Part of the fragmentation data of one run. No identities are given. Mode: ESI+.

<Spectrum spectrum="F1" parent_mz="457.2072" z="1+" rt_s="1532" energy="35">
<mz>191.1507 209.1474 249.0178 330.8973 388.2803 412.1441 415.8191 421.2328 435.2662 438.3474 439.1862 440.3901 441.0234 441.9901</mz>
<h>11 31 4 4 5 4 11 8 4 10 100 4 36 5</h>
</Spectrum>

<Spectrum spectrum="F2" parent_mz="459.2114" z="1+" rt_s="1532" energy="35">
<mz>191.2241 211.1433 249.0019 251.1308 291.2658 415.2936 417.8438 422.7438 437.6783 439.1889 440.0784 441.1863 442.7223 450.2500</mz>
<h>23 24 7 5 7 26 22 8 7 28 6 100 36 28</h>
</Spectrum>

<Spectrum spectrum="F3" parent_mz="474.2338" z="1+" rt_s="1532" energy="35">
<mz>191.2041 283.3478 393.1661 405.3111 419.7472 427.8576 431.9847 432.7234 437.9220 438.9817 455.2455 455.8849 456.6553 465.2379</mz>
<h>9 10 4 4 8 8 4 4 17 17 5 13 100 6</h>
</Spectrum>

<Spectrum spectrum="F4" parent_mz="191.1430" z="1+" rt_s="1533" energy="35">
<mz>97.0710 105.1193 107.1315 109.0793 121.1436 131.1701 133.1234 135.1663 145.1220 147.1736 150.0526 168.0401 171.1479 173.1545</mz>
<h>6 3 9 19 38 11 11 15 4 19 24 3 2 100</h>
</Spectrum>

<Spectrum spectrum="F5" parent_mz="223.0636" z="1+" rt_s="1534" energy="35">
<mz>182.9511 207.0517 208.1037 209.0801</mz>
<h>3 100 18 10</h>
</Spectrum>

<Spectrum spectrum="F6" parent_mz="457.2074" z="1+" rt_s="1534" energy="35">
<mz>191.1357 209.2041 226.8798 327.9026 370.8835 410.8282 415.8146 421.1413 425.0702 438.4595 439.1025 440.4900 441.1604 448.1084</mz>
<h>33 25 9 8 8 17 20 10 8 13 100 13 48 9</h>
</Spectrum>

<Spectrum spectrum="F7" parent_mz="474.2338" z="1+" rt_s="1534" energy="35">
<mz>160.1988 191.2157 281.2580 386.0358 410.7511 431.8546 432.9389 438.4963 446.4690 450.7618 456.0277 456.8922 458.9987 465.3954</mz>
<h>7 39 10 18 8 9 8 40 10 18 89 100 8 9</h>
</Spectrum>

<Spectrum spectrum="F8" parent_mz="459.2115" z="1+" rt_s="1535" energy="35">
<mz>210.9819 323.2470 385.0017 415.2962 417.9024 420.9720 432.4121 438.8549 440.0856 441.1362 442.3341 443.0694 443.8482 453.7826</mz>
<h>14 15 18 18 15 18 16 12 22 100 18 42 27 20</h>
</Spectrum>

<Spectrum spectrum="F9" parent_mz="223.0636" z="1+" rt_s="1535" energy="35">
<mz>182.9985 208.0008 210.1237</mz>
<h>15 100 9</h>
</Spectrum>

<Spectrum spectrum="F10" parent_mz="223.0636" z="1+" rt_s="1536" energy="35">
<mz>183.0992 207.1036 208.0918 209.0402</mz>
<h>3 100 18 11</h>
</Spectrum>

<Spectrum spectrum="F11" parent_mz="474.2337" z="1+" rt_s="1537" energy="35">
<mz>191.1934 324.2632 411.2437 414.2212 428.1425 432.2785 438.0417 438.8853 442.4284 454.5313 455.6570 456.7008 458.2841 465.0124</mz>
<h>12 10 16 8 12 11 18 25 13 7 53 100 19 21</h>
</Spectrum>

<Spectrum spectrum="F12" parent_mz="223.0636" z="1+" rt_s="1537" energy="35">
<mz>182.9584 206.9806 208.0962 210.1210</mz>
<h>16 6 100 9</h>
</Spectrum>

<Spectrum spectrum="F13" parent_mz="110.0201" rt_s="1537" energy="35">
<mz>89.6131 98.3954</mz>
<h>100 25</h>
</Spectrum>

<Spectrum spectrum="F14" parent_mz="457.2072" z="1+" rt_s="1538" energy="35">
<mz>191.0775 209.0426 317.1563 397.2467 398.9819 411.0555 411.8990 418.7664 421.1089 439.0943 440.3698 441.0976 442.1310 447.8707</mz>
<h>10 53 9 14 10 18 14 10 32 100 26 63 33 12</h>
</Spectrum>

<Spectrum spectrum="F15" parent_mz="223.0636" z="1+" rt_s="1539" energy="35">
<mz>183.1045 207.0733 208.1536 209.0625</mz>
<h>3 100 20 9</h>
</Spectrum>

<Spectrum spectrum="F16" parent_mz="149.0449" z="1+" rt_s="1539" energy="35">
<mz>107.1258 121.0449 133.0835</mz>
<h>2 3 100</h>
</Spectrum>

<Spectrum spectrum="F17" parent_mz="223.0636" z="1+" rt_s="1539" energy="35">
<mz>183.0593 207.2502 208.1068 210.1287</mz>
<h>15 9 100 11</h>
</Spectrum>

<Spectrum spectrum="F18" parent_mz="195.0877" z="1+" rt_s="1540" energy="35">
<mz>133.1241 138.1718 139.1345 151.0679 152.1584 155.0363 160.0648 164.0382 173.0161 177.9860 179.0397</mz>
<h>2 47 100 2 4 94 5 3 3 10 5</h>
</Spectrum>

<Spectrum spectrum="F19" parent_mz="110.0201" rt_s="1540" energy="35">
<mz>69.0641 82.0868 106.9313 108.0324</mz>
<h>100 57 19 35</h>
</Spectrum>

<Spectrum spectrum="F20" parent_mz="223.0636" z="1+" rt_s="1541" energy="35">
<mz>183.1437 207.1141 208.0838 209.0142 210.0356</mz>
<h>3 100 18 11 2</h>
</Spectrum>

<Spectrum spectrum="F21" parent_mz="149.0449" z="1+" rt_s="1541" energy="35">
<mz>121.1490 133.0000</mz>
<h>3 100</h>
</Spectrum>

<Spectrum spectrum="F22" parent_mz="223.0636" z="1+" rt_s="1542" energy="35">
<mz>182.9477 208.0233 210.0587</mz>
<h>13 100 10</h>
</Spectrum>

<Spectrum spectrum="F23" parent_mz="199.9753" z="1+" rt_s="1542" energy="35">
<mz>74.0582 158.9901 176.8339</mz>
<h>7 100 3</h>
</Spectrum>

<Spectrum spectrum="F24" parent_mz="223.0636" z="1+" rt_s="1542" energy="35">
<mz>183.1178 183.9746 207.1498 209.0312 211.0357</mz>
<h>3 4 4 100 10</h>
</Spectrum>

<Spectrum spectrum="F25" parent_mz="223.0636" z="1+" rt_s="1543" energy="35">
<mz>182.9907 207.0784 208.0545 209.0553 210.0257</mz>
<h>3 100 18 10 2</h>
</Spectrum>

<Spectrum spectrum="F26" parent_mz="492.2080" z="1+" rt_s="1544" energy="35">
<mz>163.1512 173.0005 191.1056 209.0558 213.1568 227.0121 420.9864 428.2540 438.3567 439.0619 447.1937 457.0834 474.0684 474.7977</mz>
<h>7 2 12 22 4 45 9 2 3 11 3 100 3 8</h>
</Spectrum>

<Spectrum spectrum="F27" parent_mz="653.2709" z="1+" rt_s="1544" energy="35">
<mz>607.3480 633.2579 635.1993</mz>
<h>11 6 100</h>
</Spectrum>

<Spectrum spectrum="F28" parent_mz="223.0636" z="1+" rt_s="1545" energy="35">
<mz>182.9677 208.0404 210.0221</mz>
<h>16 100 10</h>
</Spectrum>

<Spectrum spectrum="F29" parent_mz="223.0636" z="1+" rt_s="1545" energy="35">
<mz>183.0422 184.0592 207.1125 209.0440 210.9664</mz>
<h>2 5 4 100 12</h>
</Spectrum>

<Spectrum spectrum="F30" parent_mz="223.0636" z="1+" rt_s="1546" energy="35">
<mz>182.9737 207.0703 208.0313 209.0911 210.1091</mz>
<h>3 100 20 11 2</h>
</Spectrum>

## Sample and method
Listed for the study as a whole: Physcomitrium patens, blank sample
Acquired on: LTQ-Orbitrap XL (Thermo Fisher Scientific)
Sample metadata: strain: Gransden; organism: Physcomitrium patens; treatment: 18O treatment; tissue: gametophore
Title: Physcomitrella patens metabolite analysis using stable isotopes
